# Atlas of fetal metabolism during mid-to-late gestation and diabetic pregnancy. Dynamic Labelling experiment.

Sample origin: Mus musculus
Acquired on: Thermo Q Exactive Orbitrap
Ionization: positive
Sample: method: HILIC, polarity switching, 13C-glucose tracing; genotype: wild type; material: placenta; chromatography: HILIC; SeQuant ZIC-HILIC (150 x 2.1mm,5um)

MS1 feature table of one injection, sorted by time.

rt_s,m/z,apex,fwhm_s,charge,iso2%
1388,180.9634,6.2e4,60,-,-
1388,360.3220,5.7e4,13,-,-
1388,228.2314,5.6e4,13,-,-
1388,200.2003,5.4e4,13,-,-
1388,247.1794,3.2e4,13,-,-
1388,172.1690,3.2e4,17,-,-
1388,125.0709,3.1e4,17,-,-
1388,210.1847,3.0e4,13,-,-
1388,214.2157,2.4e4,13,-,-
1388,169.1330,2.0e4,24,-,-
1388,144.1379,1.8e4,13,-,-
1388,226.1219,1.6e4,10,-,-
1388,222.1845,1.5e4,13,-,-
1388,168.1378,1.4e4,13,-,-
1388,162.9529,1.4e4,37,-,-
1388,209.0591,1.2e4,14,-,-
1388,206.9426,1.2e4,57,-,-
1388,112.1066,1.0e4,13,-,-
1388,151.0862,9.7e3,30,-,-
1388,180.1015,9.4e3,27,-,-
1388,166.1223,9.1e3,13,-,-
1388,178.1221,7.9e3,30,-,-
1388,138.0908,6.1e3,27,-,-
1388,316.9036,6.0e3,53,-,-
1388,150.1121,5.2e3,561,-,-
1388,108.0445,4.8e3,142,-,-
1388,133.0856,4.2e3,33,-,-
1392,95.0606,8.1e4,58,-,-
1392,95.0857,5.6e4,58,-,-
1392,122.0962,3.8e4,17,-,-
1392,295.0693,3.5e4,10,-,-
1392,128.9448,1.7e4,27,-,-
1392,113.1090,1.1e4,14,-,-
1395,128.9486,5.2e4,30,-,-
1395,112.1081,2.0e4,30,-,-
1395,97.0762,4.6e3,41,-,-
1395,137.0706,4.4e3,38,-,-
1395,113.0960,3.8e3,195,-,-
1398,680.4776,6.5e4,24,1,12
1398,274.2729,5.0e4,17,-,-
1398,685.4326,2.4e4,24,1,-
1398,158.0959,2.2e4,13,-,-
1398,369.3824,1.6e4,27,-,-
1398,352.8984,5.1e3,23,-,-
1398,212.9352,4.8e3,48,-,-
1398,73.7161,4.5e3,14,-,-
1398,314.1781,4.4e3,175,-,-
1398,124.0755,4.4e3,199,-,-
1398,488.4147,2.7e3,69,-,-
1402,246.2418,7.3e4,17,1,-
1402,128.9483,4.5e4,41,-,-
1402,216.0657,3.0e4,102,-,-
1402,313.3199,1.7e4,30,1,-
1402,341.3511,1.3e4,31,-,-
1402,122.0600,8.7e3,110,-,-
1402,285.2888,8.1e3,31,-,-
1402,128.9688,6.9e3,45,-,-
1402,409.1422,6.4e3,52,-,-
1402,130.0648,5.1e3,20,-,-
1402,101.0791,3.4e3,21,-,-
1405,218.2107,2.4e4,20,-,-
1405,145.0755,1.2e4,20,-,-
1405,128.9369,7.8e3,23,-,-
1405,101.0711,2.8e3,114,-,-
1409,154.0526,7.9e3,62,-,-
1409,128.9671,6.6e3,41,-,-
1409,387.1602,5.1e3,55,-,-
1409,124.0390,4.6e3,62,-,-
1409,512.5018,4.5e3,31,-,-
1409,687.7983,3.8e3,31,-,-
1409,128.0816,3.7e3,25,-,-
1409,268.1030,3.5e3,62,-,-
1412,90.0916,4.7e4,196,-,-
1412,602.2177,4.3e3,27,-,-
1415,168.0684,4.5e4,86,-,-
1415,647.4566,8.2e3,31,1,-
1415,242.1572,3.4e3,199,-,-
1415,131.1255,2.9e3,28,-,-
1419,232.0397,1.2e4,66,-,-
1419,136.1119,7.2e3,25,-,-
1419,771.7810,3.6e3,34,-,-
1419,299.3046,2.8e3,28,-,-
1422,212.1050,5.9e3,21,-,-
1422,214.9832,3.5e3,76,-,-
1422,130.0494,3.0e3,49,-,-
1426,130.1224,2.7e4,110,-,-
1426,206.0242,5.8e3,72,-,-
1426,128.9741,2.6e3,32,-,-
1430,148.0962,2.6e3,42,-,-
1433,369.0219,5.9e4,62,-,-
1433,371.0222,4.5e4,59,1,-
1433,112.1080,2.0e4,48,-,-
1433,413.0115,1.4e4,45,1,73
1433,129.0908,3.7e3,127,-,-
1433,990.7537,3.0e3,69,-,-
1433,200.1638,2.9e3,42,-,-
1436,128.9484,4.0e4,52,-,-
1436,96.0794,3.0e3,49,-,-
1440,112.1084,2.8e4,25,-,-
1440,163.0384,2.7e3,86,-,-
